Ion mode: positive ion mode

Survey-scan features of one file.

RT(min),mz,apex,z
13.43,457.225,1.7e1,-
13.43,284.910,1.6e1,-
13.43,263.241,1.4e1,-
13.43,101.010,1.1e1,-
13.44,531.402,1.4e1,-
13.45,111.117,1.0e1,-
13.46,448.268,4.1e1,-
13.46,112.518,2.9e1,-
13.46,711.181,1.3e1,-
13.46,130.966,1.1e1,-
13.46,149.020,8.5e0,-
13.47,482.397,2.1e1,-
13.47,137.966,1.5e1,-
13.49,417.244,5.8e1,-
13.49,182.968,4.1e1,-
13.49,685.122,1.6e1,-
13.50,580.213,1.4e1,-
13.50,186.983,3.5e1,-
13.50,165.987,1.5e1,-
13.51,578.197,2.9e1,-
13.51,161.975,1.0e1,-
13.52,141.954,2.5e1,-
13.52,115.963,2.4e1,-
13.52,113.964,2.3e1,-
13.52,271.098,2.1e1,-
13.52,336.327,1.4e1,-
13.53,540.188,3.4e1,-
13.53,443.332,3.3e1,-
13.53,304.975,2.4e1,-
13.53,313.269,1.8e1,-
13.53,639.132,1.8e1,-
13.53,467.274,1.2e1,-
13.54,184.987,5.4e1,-
13.54,158.964,3.1e1,-
13.55,965.545,2.7e1,1
13.55,241.887,2.0e1,-
13.55,100.011,1.8e1,-
13.55,746.556,1.2e1,-
13.56,438.393,1.5e1,-
13.56,143.959,4.6e1,-
